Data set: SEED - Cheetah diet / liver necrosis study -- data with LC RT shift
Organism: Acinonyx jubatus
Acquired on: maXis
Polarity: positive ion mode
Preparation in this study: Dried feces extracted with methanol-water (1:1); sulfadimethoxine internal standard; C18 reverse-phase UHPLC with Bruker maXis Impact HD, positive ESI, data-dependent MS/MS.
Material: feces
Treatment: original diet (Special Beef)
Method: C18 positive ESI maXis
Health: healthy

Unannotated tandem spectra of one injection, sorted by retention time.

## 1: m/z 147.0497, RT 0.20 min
mass|RelativeIntensity
68.9821|47.8
69.9830|11.1
70.9806|9.7
84.0793|5.3
84.9594|100.0
86.9923|32.5
87.9931|8.5
88.9523|6.7
96.9897|6.7
99.0318|7.1
102.9709|5.5
105.0033|20.8
117.0382|9.2
123.0132|6.0

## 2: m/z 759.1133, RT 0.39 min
mass|RelativeIntensity
121.0645|32.8
122.0681|2.9
138.0912|16.2
540.0069|2.2
622.0284|100.0
623.0333|14.6
624.0328|2.0

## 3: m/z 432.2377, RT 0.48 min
mass|RelativeIntensity
132.1014|7.8
170.0109|11.9
170.0480|20.3
188.0198|7.3
188.0582|30.6
206.0330|6.6
206.0688|33.5
224.0795|9.6
301.1451|35.9
302.1289|13.4
319.1549|100.0
320.1552|17.0
337.1662|37.6
338.1687|8.1

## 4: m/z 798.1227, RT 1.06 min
mass|RelativeIntensity
132.0825|3.8
140.0497|3.2
160.0757|89.1
161.0792|11.7
177.1025|100.0
178.1051|14.0
188.0687|3.2
210.0489|4.3
291.0745|2.8
622.0283|6.7

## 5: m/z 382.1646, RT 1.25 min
mass|RelativeIntensity
84.9610|5.4
138.0230|4.5
156.0325|10.9
174.0431|7.5
184.0278|100.0
185.0292|5.3
186.0260|2.6
202.0384|78.4
203.0427|5.1
204.0422|2.8
220.0491|31.4
283.0966|13.9
284.0963|2.3
301.1049|3.6

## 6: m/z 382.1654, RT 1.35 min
mass|RelativeIntensity
84.9597|4.6
138.0226|5.6
156.0331|11.6
174.0431|4.5
184.0274|100.0
185.0317|5.8
202.0383|94.2
203.0419|6.7
220.0485|36.2
255.1011|2.7
283.0968|17.1
301.1079|4.3

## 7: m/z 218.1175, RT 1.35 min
mass|RelativeIntensity
84.9603|5.1
118.9436|5.2
122.0578|100.0
123.0611|6.8
128.0542|17.6
137.0597|59.1
138.0211|17.1
146.0656|12.6
156.0117|7.2
156.0335|26.3
158.0598|5.4
162.0520|5.3
172.0068|12.3
174.0424|19.8

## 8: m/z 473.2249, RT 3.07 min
mass|RelativeIntensity
116.0698|13.0
122.0600|2.6
161.0715|2.4
166.0484|2.6
195.0757|58.3
196.0786|7.2
223.0708|100.0
224.0742|12.6
232.1460|3.3
294.1447|10.3
295.1462|2.1
322.1397|8.6
323.1449|2.3

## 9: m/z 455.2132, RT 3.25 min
mass|RelativeIntensity
116.0697|13.7
122.0590|3.9
161.0707|4.1
166.0486|4.4
195.0758|75.4
196.0782|9.6
208.0608|4.3
223.0708|100.0
224.0733|15.8
232.0971|3.5
232.1440|4.5
278.1001|3.3
294.1432|9.3
322.1399|6.1

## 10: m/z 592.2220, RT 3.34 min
mass|RelativeIntensity
115.0392|3.2
116.0699|3.6
120.0797|4.6
132.0646|5.0
137.0587|41.4
138.0630|3.8
155.0793|3.2
173.0916|5.3
177.0525|4.2
179.0689|100.0
180.0729|13.9
187.1090|3.0
311.1102|15.5
312.1141|4.5

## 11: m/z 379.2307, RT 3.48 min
mass|RelativeIntensity
86.0951|7.3
110.0703|2.2
172.0857|23.0
173.0879|3.8
198.0656|7.0
200.0802|8.8
215.1399|2.2
216.0754|14.1
243.0863|100.0
244.0890|14.5
359.1319|5.0
377.1439|31.2

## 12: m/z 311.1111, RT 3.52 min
mass|RelativeIntensity
84.0800|2.2
114.0649|2.6
122.0360|2.1
137.0591|100.0
138.0625|11.9
145.0284|4.8
151.0736|3.3
164.0476|2.1
177.0533|5.3
179.0695|38.6
180.0723|3.2
205.0144|2.6
223.0274|2.2

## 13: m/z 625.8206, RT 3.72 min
mass|RelativeIntensity
158.0928|4.7
186.0879|5.0
257.1258|3.8
299.1719|3.9
351.9607|4.5
356.1458|5.9
393.9697|4.7
420.1333|3.6
477.9915|3.8
540.0033|10.6
541.0092|8.0
622.0295|51.7
623.0297|100.0
624.0317|21.3

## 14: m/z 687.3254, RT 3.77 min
mass|RelativeIntensity
104.0546|19.2
159.0584|23.5
173.0927|21.1
189.0688|18.4
206.1166|20.1
230.1100|15.7
231.1701|19.2
234.1131|28.2
261.1223|16.9
267.1159|31.2
293.0954|100.0
294.1007|15.9
392.1651|21.1
472.2534|16.0

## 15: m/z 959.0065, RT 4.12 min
mass|RelativeIntensity
216.0977|10.8
228.1317|9.6
229.1164|9.8
246.1435|14.4
262.1169|14.4
295.1403|13.5
313.1504|12.5
333.1790|10.3
375.2045|9.6
413.1999|9.2
430.2303|100.0
431.2319|25.0
543.3126|9.2
959.0098|9.5

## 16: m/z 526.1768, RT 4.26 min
mass|RelativeIntensity
120.0824|6.3
180.1024|10.5
323.1809|5.3
369.1719|5.0
387.1825|12.0
405.1880|10.7
423.2086|6.3
485.1514|54.3
486.1585|16.0
487.1469|6.2
503.1623|100.0
504.1650|17.9
505.1631|9.2
521.1761|4.7

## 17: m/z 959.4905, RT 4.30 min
mass|RelativeIntensity
216.0988|8.3
228.1328|9.0
229.1168|9.4
246.1441|13.1
262.1138|8.1
295.1386|16.0
313.1513|19.6
333.1760|10.3
375.2024|8.2
413.2005|7.5
430.2303|100.0
431.2344|17.6
432.2368|8.6
543.3124|9.7

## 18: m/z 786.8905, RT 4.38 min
mass|RelativeIntensity
136.0752|7.6
141.1028|4.3
155.0845|3.4
169.0970|5.2
183.1482|3.5
199.1787|3.7
207.1144|7.8
255.0667|16.1
256.0667|5.4
277.0468|100.0
278.0497|18.9
283.1409|4.2
295.0612|3.2
707.3871|3.0

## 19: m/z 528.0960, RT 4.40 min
mass|RelativeIntensity
148.0037|2.5
255.0650|32.7
256.0698|4.7
257.0741|2.3
274.0387|60.4
275.0442|8.2
277.0462|100.0
278.0502|13.4
283.0435|47.0
284.0492|6.2
293.0110|5.8
295.0592|4.1
311.0220|7.1
329.0338|12.4

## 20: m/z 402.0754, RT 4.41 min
mass|RelativeIntensity
255.0655|100.0
256.0677|11.9
274.0387|27.0
275.0436|12.3
283.0447|21.8
284.0510|7.6
293.0117|28.1
295.0213|4.5
311.0255|22.1
312.0255|5.3
329.0342|42.3
330.0366|6.1
331.0519|4.8
347.0403|4.5

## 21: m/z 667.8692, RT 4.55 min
mass|RelativeIntensity
70.0645|7.0
169.1326|7.2
183.1472|8.1
197.1329|4.6
211.1433|13.4
212.1454|4.1
214.1178|4.1
217.0843|5.4
229.1545|100.0
230.1580|14.1
241.0961|3.6
259.1073|5.4
325.1173|3.6
666.2780|4.9

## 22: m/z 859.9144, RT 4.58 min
mass|RelativeIntensity
147.0778|7.1
173.0942|8.0
229.1237|6.3
234.1098|6.9
297.0972|6.1
323.1727|8.3
343.1442|8.1
344.1458|7.3
452.2203|11.2
588.2634|8.3
621.6687|6.3
685.3175|100.0
686.3094|29.7
687.3122|7.5

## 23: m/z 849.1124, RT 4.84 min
mass|RelativeIntensity
271.0599|80.2
272.0639|11.8
309.0063|25.7
327.0157|18.4
345.0298|36.8
363.0373|40.7
444.0359|4.6
565.0709|8.4
579.0615|100.0
580.0622|28.4
581.0776|7.5
597.0689|72.1
598.0713|26.4
599.0823|6.2

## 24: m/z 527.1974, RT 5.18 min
mass|RelativeIntensity
355.2615|9.0
393.2095|61.3
394.2141|17.7
395.2940|11.6
411.2195|100.0
412.2236|21.8
429.2312|55.8
430.2328|15.7
447.2415|22.7
465.2505|10.8
491.1795|15.9
509.1881|26.6
510.1902|9.6
527.1976|61.4

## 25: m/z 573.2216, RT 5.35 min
mass|RelativeIntensity
164.9195|14.0
166.0850|29.1
283.0583|16.6
284.0627|5.2
417.2411|5.1
448.1375|100.0
448.2365|4.6
449.1448|29.6
450.1540|45.8
451.1594|12.7
510.1965|4.4
513.3618|4.6
528.2005|4.1
573.2279|6.6

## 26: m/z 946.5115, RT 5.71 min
mass|RelativeIntensity
195.1355|2.1
203.1816|2.2
229.1941|2.3
303.1698|2.2
339.2676|10.6
340.2719|2.5
357.2787|100.0
358.2830|20.4
359.2863|3.4
375.2897|6.3
376.2972|2.2
441.3755|3.0
615.3080|2.3
631.2729|2.3

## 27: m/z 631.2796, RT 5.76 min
mass|RelativeIntensity
180.1028|26.8
303.1687|10.8
329.1172|57.4
341.1183|13.9
347.1276|80.0
348.1317|16.5
359.1299|12.8
365.1372|68.4
366.1396|13.2
452.1892|12.3
506.1980|24.1
508.2118|31.1
509.2118|11.3
631.2797|100.0

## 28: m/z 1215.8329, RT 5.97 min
mass|RelativeIntensity
413.2391|2.5
431.2493|3.2
805.5335|7.3
806.5337|3.8
821.5244|2.2
823.5411|100.0
824.5452|51.0
825.5456|15.2
826.5514|3.0
841.5520|15.5
842.5566|8.3
843.5603|2.3
1215.8358|6.9

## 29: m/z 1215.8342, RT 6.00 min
mass|RelativeIntensity
805.5319|2.8
823.5402|100.0
824.5432|51.1
825.5463|14.9
826.5492|3.3

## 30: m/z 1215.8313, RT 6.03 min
mass|RelativeIntensity
435.2489|80.6
436.2535|25.9
437.2556|4.2
805.5248|4.5
819.5097|80.0
820.5129|100.0
821.5197|99.0
822.5247|44.3
823.5115|24.0
824.5082|10.5
825.5265|71.6
826.5294|35.7
827.5285|11.7
838.5287|5.9
